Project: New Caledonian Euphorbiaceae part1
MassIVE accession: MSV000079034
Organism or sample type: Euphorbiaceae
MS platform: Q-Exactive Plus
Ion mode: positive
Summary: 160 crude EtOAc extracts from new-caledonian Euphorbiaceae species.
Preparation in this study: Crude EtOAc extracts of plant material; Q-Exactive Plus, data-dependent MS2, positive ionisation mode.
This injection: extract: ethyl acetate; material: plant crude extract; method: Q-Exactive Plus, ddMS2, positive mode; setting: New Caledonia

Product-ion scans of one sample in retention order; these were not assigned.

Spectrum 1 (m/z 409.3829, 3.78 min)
67.0547	9
69.0705	7
81.0702	70
93.0702	6
95.0858	100
97.1018	8
107.0858	12
109.1017	66
119.0857	6
121.1011	26
123.1167	52
133.1010	8
135.1166	29
137.1325	72
138.1352	6
147.1163	9
149.1322	13
161.1328	8
163.1477	21
175.1476	10
189.1632	10
231.2112	6

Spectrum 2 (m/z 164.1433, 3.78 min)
55.9350	5
63.9627	8
72.9377	14
81.0701	1
84.9600	1
90.9480	9
93.0700	2
95.0495	2
95.0857	1
100.0244	3
107.0857	5
113.9638	64
114.9646	1
118.9424	1
119.0854	1
121.1010	3
123.9548	2
131.9741	18
133.9533	1
136.9526	1
140.9722	2
164.1430	100

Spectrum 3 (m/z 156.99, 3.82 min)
53.9396	5
72.9376	4
73.9379	2
74.9380	29
78.9974	10
90.9479	1
92.9484	11
97.0078	25
106.9921	54
110.0713	5
113.9637	4
114.9656	3
115.9641	100
116.9717	2
125.0024	82
126.9553	7
131.9742	2
133.9500	4
133.9744	24
144.9655	3
148.0183	2
151.9601	2

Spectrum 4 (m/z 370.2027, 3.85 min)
58.0658	31
72.0812	3
106.0653	100
107.0686	3
119.0606	1
147.0914	2
149.0235	1
195.0917	1
313.1436	5
370.2025	11

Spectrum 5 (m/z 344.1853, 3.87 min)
67.9487	2
107.0858	4
121.1011	3
174.0071	2
176.0705	34
177.0727	2
188.0700	17
202.0863	4
216.1011	5
243.8224	2
266.1171	15
268.1331	10
308.1641	100
309.1663	18
326.1749	94
326.2140	3
327.1761	15
344.1863	7

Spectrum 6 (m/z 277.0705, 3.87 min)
159.0436	1
171.0438	3
187.0384	3
188.0463	7
191.0339	1
201.0174	1
215.0339	1
216.0414	36
216.0622	1
217.0461	4
218.0558	1
219.0285	15
229.0123	8
233.0440	8
234.0480	1
244.0367	10
245.0415	1
247.0233	30
248.0274	4
262.0468	100
263.0502	9
277.0702	76

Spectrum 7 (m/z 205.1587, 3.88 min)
71.0497	20
81.0703	10
93.0702	8
95.0859	12
105.0701	22
107.0860	10
113.0962	14
113.9638	15
119.0856	8
131.0856	13
131.9742	8
135.1168	9
145.1011	18
147.1167	34
149.0962	13
159.1164	6
161.1324	7
163.1478	7
177.0908	11
182.9150	6
187.1480	50
205.1586	100

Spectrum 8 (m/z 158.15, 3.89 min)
55.9351	43
57.0705	11
72.9376	7
73.9454	4
76.9334	5
78.9975	10
88.9688	8
90.9480	10
97.0079	21
102.0916	45
106.9922	53
107.9506	8
114.9716	8
117.9596	18
125.0025	69
125.9611	6
128.9507	53
135.9452	27
135.9696	4
146.9612	18
153.9557	12
158.1538	100

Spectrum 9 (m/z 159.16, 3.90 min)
55.9351	80
57.0705	27
72.9377	12
73.9454	8
76.9335	10
88.9688	13
90.9480	19
102.0916	100
103.0948	10
106.9920	7
107.9506	15
113.9637	7
114.9715	13
117.9595	31
125.0025	10
125.9609	12
128.9507	93
135.9452	48
135.9695	7
146.9611	35
153.9557	22
159.1572	37

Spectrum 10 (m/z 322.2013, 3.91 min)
55.0550	9
67.0547	16
71.0495	5
71.0735	8
72.0813	25
79.0546	22
81.0702	7
83.0495	100
91.0546	15
93.0702	9
95.0495	25
95.0858	7
97.0285	5
105.0700	19
109.1341	4
121.0650	8
165.1152	6

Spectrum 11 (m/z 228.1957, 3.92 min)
55.0549	18
67.0548	30
69.0704	22
81.0703	46
83.0859	43
85.0651	6
93.0703	9
95.0858	100
96.0894	7
97.0652	7
97.1014	25
107.0856	6
109.1013	63
111.0804	8
119.0856	12
123.1166	10
133.1010	15
147.1167	7
151.1480	6
175.1481	20
210.1851	7
212.0652	18

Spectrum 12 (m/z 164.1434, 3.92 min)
55.9350	5
72.9376	18
79.0546	1
81.0702	3
84.9601	2
90.9480	9
93.0704	1
95.0857	2
100.0246	2
105.9344	3
107.0856	6
107.9506	1
113.9638	63
120.1021	1
121.1009	1
123.0441	1
123.9544	1
131.9742	20
135.0799	3
135.9451	1
140.9723	2
164.1430	100

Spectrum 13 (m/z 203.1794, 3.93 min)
64.9001	6
67.0546	5
69.0704	8
81.0703	20
84.9601	16
91.0544	4
93.0701	15
95.0858	52
105.0699	29
107.0857	33
109.1013	48
119.0855	49
121.1012	18
123.1166	9
133.1010	34
134.1045	4
135.1165	4
147.1166	56
148.1200	5
161.1321	25
175.1479	24
203.1791	100

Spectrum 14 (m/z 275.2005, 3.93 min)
55.0548	20
67.0548	25
69.0704	27
79.0546	9
81.0704	32
91.0545	47
93.0701	19
95.0857	27
105.0702	80
107.0859	36
109.1014	9
119.0855	92
121.1015	18
131.0855	24
133.1011	100
145.1010	32
147.1166	95
159.1168	23
161.1322	25
226.8934	20
257.1901	10
275.2001	88

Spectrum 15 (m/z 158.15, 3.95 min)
55.9350	57
57.0705	7
72.9376	10
73.9454	6
76.9334	8
78.9974	14
88.9688	10
90.9480	12
97.0079	31
102.0916	30
106.9921	73
107.9505	11
114.9716	12
117.9596	25
125.0025	100
125.9610	9
128.9507	74
135.9452	36
135.9696	6
146.9611	25
153.9557	16
158.1537	74

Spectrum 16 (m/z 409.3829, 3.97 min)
69.0704	9
81.0702	51
88.0526	6
95.0858	100
107.0856	22
109.1012	68
119.0857	6
121.1014	21
123.1168	38
135.1171	27
137.1322	64
147.1175	7
149.1324	35
161.1322	9
163.1482	7
175.1483	8
189.1630	6
229.1947	8
231.2117	6

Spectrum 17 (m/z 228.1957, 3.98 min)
55.0548	16
67.0547	43
69.0704	21
71.0496	4
81.0703	41
83.0860	40
85.0650	5
93.0700	7
95.0857	100
97.1014	19
107.0856	4
109.1012	65
111.0803	6
119.0855	9
121.1008	7
123.1172	4
128.9509	4
133.1011	8
147.1157	7
163.9405	5
175.1476	18
212.0651	29

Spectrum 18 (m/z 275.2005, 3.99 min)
55.0549	21
64.8996	17
64.9034	16
67.0547	21
69.0704	21
79.0549	10
81.0701	32
91.0544	40
93.0702	20
95.0860	34
105.0701	91
107.0857	32
109.1016	11
119.0857	67
131.0854	28
133.1012	100
145.1011	33
147.1166	79
159.1168	17
161.1323	22
226.8934	21
275.1997	84

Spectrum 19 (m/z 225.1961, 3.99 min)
55.0547	2
61.0402	10
83.0859	13
93.0700	1
95.0859	1
100.1123	81
101.1155	5
143.1176	18
156.9755	2
165.0067	1
165.0539	1
174.9004	1
178.9555	1
192.9108	2
202.8951	1
210.9213	1
220.9061	3
225.1958	100

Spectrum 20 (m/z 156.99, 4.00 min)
53.9397	5
57.0705	2
72.9377	3
73.9381	2
74.9380	31
78.9974	9
92.9484	11
97.0079	24
102.0916	7
106.9921	55
110.0712	4
113.9638	4
114.9653	4
115.9641	100
116.9716	2
125.0025	84
126.9553	7
130.0079	1
131.9741	2
133.9502	4
133.9745	23
144.9657	3

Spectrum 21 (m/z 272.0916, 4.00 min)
257.0680	13
258.0719	2
272.0915	100

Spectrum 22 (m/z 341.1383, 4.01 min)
64.0314	16
123.0441	7
131.0492	5
133.0648	7
134.0358	8
135.0439	100
136.0527	10
145.0647	2
149.0597	32
157.0648	2
161.0595	6
163.0755	3
173.0594	24
174.0656	5
187.0751	12
197.0593	2
201.0902	2
203.0690	2
204.0784	6
229.0846	2
326.1157	8
341.1379	61

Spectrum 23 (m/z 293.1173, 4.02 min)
81.0704	3
91.0546	3
93.0704	4
103.0545	5
105.0700	9
107.0495	7
107.0859	3
121.0648	13
131.0492	57
133.0647	100
134.0683	6
135.0441	14
145.0648	6
149.0596	20
161.0596	80
162.0635	6
173.0598	6
185.0601	4
186.0673	7
235.1113	9
263.1067	10
293.1165	8

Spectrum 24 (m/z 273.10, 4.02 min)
229.0736	6
244.0970	8
257.0681	100
258.0712	28

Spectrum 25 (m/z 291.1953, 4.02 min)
55.0549	31
67.0548	43
79.0547	56
81.0703	86
83.0859	34
93.0703	41
95.0858	32
97.1014	43
105.0700	41
107.0858	50
109.0648	43
117.0700	44
119.0855	100
121.0650	38
125.0962	30
131.0855	42
135.0802	75
143.0855	29
145.1010	73
147.0803	75
161.0958	30
273.1852	40

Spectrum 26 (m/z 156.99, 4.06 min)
53.9397	5
63.9675	4
72.9376	4
73.9381	2
74.9380	29
78.9974	9
92.9484	11
97.0079	25
102.0915	4
106.9921	55
110.0714	4
113.9638	4
114.9663	3
115.9641	100
116.9616	1
116.9717	2
125.0025	84
126.9554	7
133.9502	4
133.9745	23
144.9658	2
151.9609	2

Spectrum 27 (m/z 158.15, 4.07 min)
55.9351	57
72.9376	8
73.9455	5
76.9334	8
78.9975	11
88.9688	10
89.9402	4
90.9480	13
97.0079	31
102.0916	7
106.9922	65
107.9506	11
114.9716	10
117.9596	28
125.0025	100
125.9610	9
128.9507	67
135.9452	37
135.9697	7
146.9612	27
153.9557	17
158.1538	17

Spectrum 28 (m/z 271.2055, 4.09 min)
71.0495	20
81.0703	36
93.0702	35
95.0858	50
105.0701	21
107.0857	34
109.1013	38
119.0858	55
121.1010	36
131.0850	18
145.1011	40
147.1168	16
149.0969	31
157.1009	40
159.1166	70
171.1163	18
187.1472	16
197.1320	21
213.1633	63
253.1949	52
257.0670	33
271.2059	100

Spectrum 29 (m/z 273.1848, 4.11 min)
55.0549	25
57.0340	46
67.0548	11
79.0218	13
83.0858	27
91.0546	33
93.0703	12
95.0860	14
105.0701	35
109.0653	14
117.0701	43
119.0861	23
131.0856	44
143.0857	15
145.1009	100
147.0802	33
157.1015	38
159.1171	46
161.0963	12
171.1166	13
218.8682	12
273.1863	63

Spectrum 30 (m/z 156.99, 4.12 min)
53.9397	4
63.9688	3
72.9375	4
73.9381	2
74.9380	30
78.9974	9
90.9479	1
92.9483	12
97.0078	24
102.0914	2
106.9921	51
110.0713	4
113.9637	4
114.9652	4
115.9641	100
116.9717	2
125.0024	80
126.9554	6
132.9755	2
133.9501	3
133.9745	24
144.9658	2

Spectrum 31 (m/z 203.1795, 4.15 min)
67.0547	5
69.0702	5
81.0703	19
83.0859	2
84.9600	15
91.0544	3
93.0701	10
95.0858	54
96.0890	2
105.0701	20
107.0857	33
109.1013	37
116.9516	2
119.0855	16
121.1014	18
123.1167	7
133.1012	16
147.1166	43
161.1324	17
162.9731	2
175.1481	10
203.1792	100

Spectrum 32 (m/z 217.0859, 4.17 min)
129.0698	39
130.0730	3
131.0855	26
141.0697	26
142.0728	2
143.0490	2
157.0110	3
157.0646	57
158.0681	6
159.0802	23
160.0836	3
161.0592	3
169.0645	23
172.0516	3
173.0593	9
186.0673	4
187.0751	100
188.0786	11
189.0907	6
199.0751	39
200.0779	5
217.0857	53

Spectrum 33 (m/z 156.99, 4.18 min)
53.9398	4
64.9548	2
72.9375	4
73.9380	2
74.9380	30
78.9975	9
92.9484	9
97.0079	20
102.0915	2
106.9921	48
110.0714	4
113.9637	4
114.9659	3
115.9641	100
116.9616	1
116.9717	2
125.0025	68
126.9556	5
129.0699	3
133.9505	3
133.9745	23
144.9659	2

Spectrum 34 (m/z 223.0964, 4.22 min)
55.9349	2
56.9654	2
62.0191	17
71.9297	3
81.0705	2
93.0699	3
95.0859	2
107.0859	2
114.9483	2
132.9589	2
137.9641	7
149.0231	100
150.0265	7
153.9586	5
155.9744	43
156.9826	10
159.9459	6
165.0546	6
174.9933	5
177.0546	6
177.9561	29
200.9717	11

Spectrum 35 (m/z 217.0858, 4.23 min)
63.9843	17
129.0699	40
131.0857	27
141.0696	26
143.0850	3
155.0706	3
157.0108	9
157.0647	64
158.0681	3
159.0803	25
159.1163	3
161.0960	3
166.9789	7
169.0646	21
173.0596	8
186.0667	3
187.0752	100
188.0786	10
189.0910	3
194.9744	4
199.0749	37
217.0855	48

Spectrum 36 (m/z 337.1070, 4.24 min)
129.0699	12
135.0440	100
149.0233	18
149.0592	7
157.0648	19
173.0599	8
185.0595	53
187.0753	31
197.0595	13
203.0854	10
215.0699	31
219.0802	13
231.0803	24
247.0750	13
249.0909	23
259.0756	11
261.0910	34
262.0626	8
267.0652	8
277.0857	41
289.0855	45
319.0969	10

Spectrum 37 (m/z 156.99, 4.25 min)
53.9397	3
72.9377	4
73.9381	2
74.9380	30
78.9975	8
90.9479	2
92.9484	12
97.0079	18
102.0915	2
106.9922	42
110.0715	3
113.9639	4
114.9661	3
115.9642	100
116.9729	2
125.0025	65
126.9555	4
130.0093	2
132.9761	2
133.9505	2
133.9746	25
144.9659	2

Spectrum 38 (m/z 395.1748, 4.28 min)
57.0705	4
63.9714	7
63.9750	3
96.0811	3
98.0967	100
99.1001	4
182.1540	16
294.0898	1
311.1170	50
312.1192	5
395.1744	3

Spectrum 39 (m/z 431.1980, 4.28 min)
119.0602	2
195.0917	11
220.0868	100
221.0900	9
237.1132	24
238.1166	2
313.1446	54
314.1478	9
431.1976	95

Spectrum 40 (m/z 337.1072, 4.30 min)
129.0697	5
135.0439	100
149.0232	6
149.0593	6
157.0644	14
173.0606	6
185.0597	56
187.0754	24
197.0600	19
203.0859	7
215.0695	34
219.0795	7
231.0804	17
247.0763	6
249.0906	24
259.0750	8
261.0907	29
267.0643	6
277.0859	42
289.0858	58
307.0945	6
319.0960	13

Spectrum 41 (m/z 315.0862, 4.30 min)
272.0690	1
300.0625	35
301.0664	3
315.0860	100

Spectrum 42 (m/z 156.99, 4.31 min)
53.9398	3
72.9377	4
73.9382	1
74.9381	30
78.9975	8
90.9480	1
92.9485	10
97.0079	20
102.0917	2
106.9922	45
110.0715	4
113.9639	4
114.9663	3
115.9642	100
116.9717	2
125.0026	67
126.9555	4
131.9741	3
132.9766	1
133.9507	2
133.9745	24
144.9655	1

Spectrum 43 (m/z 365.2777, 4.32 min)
107.0852	4
126.0525	89
141.9141	3
159.1164	3
204.2560	4
240.2318	81
241.2345	7
262.2135	33
307.2720	100
308.2745	8

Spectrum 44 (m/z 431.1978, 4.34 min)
64.0194	22
119.0605	2
195.0920	10
220.0866	100
221.0896	9
237.1133	18
238.1159	2
313.1443	54
314.1481	9
314.9061	2
342.6815	2
414.7380	2
431.1974	90

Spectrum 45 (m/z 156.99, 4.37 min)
53.9397	4
72.9376	4
73.9379	1
74.9380	31
78.9974	7
90.9482	1
92.9484	11
97.0078	21
102.0914	2
106.9921	46
110.0715	4
113.9637	4
114.9658	3
115.9641	100
116.9719	1
125.0025	69
126.9554	4
131.9740	1
133.9503	2
133.9745	23
144.9661	2
156.9902	1

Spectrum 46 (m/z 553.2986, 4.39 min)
94.9105	2
145.0706	3
185.0413	5
258.7262	3
331.0994	10
391.2448	4
483.2164	5
553.2976	100

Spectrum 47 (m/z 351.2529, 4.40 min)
64.0211	57
67.0547	40
79.0546	45
81.0703	61
91.0546	35
93.0701	80
95.0857	62
105.0700	44
107.0857	73
119.0853	78
121.1009	55
133.1011	84
135.1166	72
145.1012	44
147.1166	85
149.1325	37
159.1167	48
161.1321	74
171.1169	35
175.1481	55
185.1326	37
259.2053	100

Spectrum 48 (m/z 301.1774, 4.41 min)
109.9940	4
115.1128	3
162.0103	3
177.1803	3
240.2318	100
272.7302	3
295.0779	3
295.1163	3
301.1780	26

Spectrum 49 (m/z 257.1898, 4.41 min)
95.0859	15
107.0856	16
109.1012	16
119.0857	18
121.1012	100
131.0855	12
133.1013	13
135.0800	17
143.0856	14
145.1009	17
157.1011	23
159.1164	21
169.1010	11
171.1173	15
173.1322	32
183.1166	12
199.1479	52
201.1266	12
213.1633	17
215.1789	12
239.1797	19
257.1898	64

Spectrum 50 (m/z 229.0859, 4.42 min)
55.0548	1
67.0547	1
81.0702	1
83.0860	1
88.0757	1
95.0856	3
109.1013	3
119.0855	1
123.1185	1
145.1007	1
164.0872	1
183.0808	1
201.0908	1
206.9167	1
211.0751	4
213.0537	2
214.0620	4
229.0856	100

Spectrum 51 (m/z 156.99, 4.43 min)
53.9397	3
72.9377	4
73.9381	1
74.9380	30
78.9975	7
92.9484	10
97.0079	19
102.0915	2
106.9921	40
110.0715	3
113.9637	4
114.9654	3
115.9642	100
116.9606	1
116.9716	2
125.0025	60
126.9553	4
133.9505	2
133.9745	23
142.0776	2
144.9660	2
156.9904	1

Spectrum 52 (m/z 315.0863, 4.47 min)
69.9201	1
75.1008	1
95.0854	2
105.0335	1
107.0854	1
163.0387	44
172.9950	1
299.0547	2
299.7095	1
300.0623	100
301.0658	11
301.1202	2
309.9031	2
315.0858	67

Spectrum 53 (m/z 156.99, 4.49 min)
53.9397	3
72.9376	4
73.9380	2
74.9380	28
78.9975	6
92.9484	11
97.0079	20
102.0914	2
106.9921	42
110.0713	4
113.9639	3
114.9666	2
115.9642	100
116.9718	1
125.0025	64
126.9554	4
131.9740	1
133.9504	2
133.9745	24
144.9659	2
148.0181	1
156.9904	1

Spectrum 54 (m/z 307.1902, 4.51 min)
55.0549	15
57.0341	16
67.0549	10
69.0702	5
79.0545	6
81.0702	17
83.0496	70
91.0544	11
93.0702	12
95.0857	12
105.0702	5
107.0489	5
107.0857	10
109.0646	5
109.1012	5
111.0442	100
119.0856	11
131.0857	6
145.1011	5
147.0804	5
159.0808	5
177.1273	6

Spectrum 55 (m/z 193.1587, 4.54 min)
69.0705	4
71.0496	4
81.0703	8
93.0701	17
95.0857	11
105.0701	7
107.0858	25
107.9600	5
109.1012	6
119.0855	18
121.1014	6
123.0805	11
123.1169	6
133.1012	30
135.0440	4
135.1167	100
136.1203	6
137.0958	16
147.1165	5
151.1119	4
175.1479	42
193.1586	39

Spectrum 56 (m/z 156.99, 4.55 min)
53.9397	3
72.9376	3
73.9382	2
74.9381	30
78.9975	6
90.9479	1
92.9485	10
97.0079	16
102.0914	1
106.9922	35
110.0715	3
113.9639	3
114.9658	3
115.9642	100
116.9609	2
116.9717	2
125.0026	53
126.9555	3
131.9740	1
133.9509	1
133.9746	23
144.9659	1

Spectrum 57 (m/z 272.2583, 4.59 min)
57.0705	12
58.0657	29
64.9665	6
64.9701	3
69.0704	2
71.0859	9
75.0265	2
79.0212	2
85.1014	3
100.0759	58
101.0797	2
104.0708	37
109.1011	2
218.8685	2
254.2473	6
272.2581	100

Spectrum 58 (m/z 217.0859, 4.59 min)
129.0697	37
131.0854	23
141.0696	24
143.0489	3
143.0853	3
157.0107	3
157.0646	58
158.0678	4
159.0802	25
159.1163	6
161.0593	3
169.0645	20
172.0516	3
173.0594	11
186.0676	4
187.0750	100
188.0785	11
189.0904	7
199.0750	39
199.1479	3
200.0780	4
217.0857	52

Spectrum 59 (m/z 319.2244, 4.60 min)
59.0574	1
59.9891	2
60.0450	2
77.0915	2
81.0705	2
83.0265	2
236.8364	2
319.2239	100

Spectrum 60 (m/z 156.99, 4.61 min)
53.9398	3
72.9376	3
73.9381	1
74.9380	30
78.9975	6
92.9484	10
97.0079	16
102.0916	1
106.9922	39
110.0714	3
113.9637	3
114.9662	3
115.9642	100
116.9617	1
116.9718	2
125.0025	57
126.9554	3
129.0700	2
131.9742	1
133.9507	2
133.9745	22
148.0183	1

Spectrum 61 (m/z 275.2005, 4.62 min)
55.0548	24
67.0547	25
69.0704	18
79.0546	23
81.0702	42
83.0859	18
91.0545	41
93.0701	21
95.0858	36
105.0701	75
107.0859	29
119.0855	81
121.1013	19
131.0854	25
133.1011	100
145.1010	29
147.1166	85
149.0956	19
159.1163	21
161.1324	17
173.1322	17
275.2001	87

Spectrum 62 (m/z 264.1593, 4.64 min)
57.0705	17
65.0689	3
93.0338	4
95.0494	21
111.0443	9
123.0440	96
124.0476	6
148.0393	1
149.0232	22
166.0496	100
167.0531	7
264.1588	14

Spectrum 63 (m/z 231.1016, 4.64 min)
129.0700	18
141.0696	63
143.0490	13
143.0854	89
149.0597	11
157.0647	22
169.0646	60
171.0802	100
172.0514	11
172.0841	15
173.0594	84
183.0803	9
185.0593	18
186.0669	17
187.0750	59
199.0750	98
200.0789	13
201.0905	88
202.0945	11
208.9436	10
226.9542	18
231.1014	12
